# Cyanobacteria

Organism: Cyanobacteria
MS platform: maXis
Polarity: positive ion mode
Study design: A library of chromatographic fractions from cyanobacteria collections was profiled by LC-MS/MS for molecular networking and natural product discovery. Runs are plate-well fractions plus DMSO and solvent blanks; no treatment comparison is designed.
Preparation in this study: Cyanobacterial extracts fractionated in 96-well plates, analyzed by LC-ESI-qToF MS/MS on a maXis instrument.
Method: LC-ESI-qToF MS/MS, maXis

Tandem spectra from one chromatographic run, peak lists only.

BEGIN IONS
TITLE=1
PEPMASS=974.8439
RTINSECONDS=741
156.9865 10
158.9609 12
217.1048 10
226.9502 100
362.9254 15
420.8310 10
430.9136 36
498.9031 18
566.9158 17
634.8701 10
670.1871 10
702.8603 33
770.8607 21
929.6900 12
END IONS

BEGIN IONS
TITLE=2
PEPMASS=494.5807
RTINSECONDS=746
158.9644 13
226.9519 100
242.2816 9
243.2849 9
269.3063 8
270.3138 7
294.9382 13
362.9263 22
455.3131 23
456.3143 7
476.4678 7
491.5259 13
492.2881 14
492.5300 11
END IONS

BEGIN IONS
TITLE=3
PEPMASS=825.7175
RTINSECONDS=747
113.0975 28
158.9627 51
226.9508 57
265.9529 47
287.1701 35
362.9247 57
547.4778 43
549.4880 100
551.5178 28
571.4691 49
577.4651 28
692.8304 30
804.2165 29
812.0010 28
END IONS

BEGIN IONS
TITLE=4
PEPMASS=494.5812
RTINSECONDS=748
150.0652 8
158.9686 13
226.9518 100
242.2864 11
270.3157 19
291.0785 9
294.9396 9
362.9260 53
430.9132 12
434.2330 8
453.4850 9
455.3154 12
491.5286 13
492.2987 22
END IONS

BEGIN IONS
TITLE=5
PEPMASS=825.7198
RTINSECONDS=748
200.9532 33
226.9491 100
288.9501 20
304.9885 22
362.9351 31
469.9394 21
487.4029 20
542.3629 20
547.4679 24
549.4860 47
572.4679 20
581.3692 19
690.9224 20
691.8853 20
END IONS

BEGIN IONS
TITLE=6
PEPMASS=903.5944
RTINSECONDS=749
226.9514 100
227.9549 11
362.9273 25
430.9161 14
495.5739 11
498.9030 12
566.8824 14
634.8671 13
635.8724 10
702.8692 16
770.8494 17
772.8832 12
885.5481 11
901.7326 11
END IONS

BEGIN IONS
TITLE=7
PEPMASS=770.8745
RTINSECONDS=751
158.9690 22
184.8959 8
226.9575 100
256.9705 9
265.9759 11
294.9521 13
362.9355 25
430.9247 42
431.9731 10
498.9174 52
499.9172 21
566.9067 29
634.8950 23
767.5692 9
END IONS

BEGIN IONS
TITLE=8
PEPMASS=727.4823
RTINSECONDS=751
184.8932 8
216.9388 9
226.9593 23
230.9405 7
270.9879 7
302.1792 9
312.9179 7
657.8343 7
658.3857 7
679.4455 9
685.4547 8
686.4516 12
725.4670 14
727.4846 100
END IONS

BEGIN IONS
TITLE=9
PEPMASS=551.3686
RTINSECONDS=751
129.9921 11
166.1147 8
226.9566 13
265.9733 7
283.9943 7
303.1486 9
481.2758 12
483.2753 7
508.5608 100
509.5664 35
510.5598 7
549.3642 11
549.4902 7
551.3697 55
END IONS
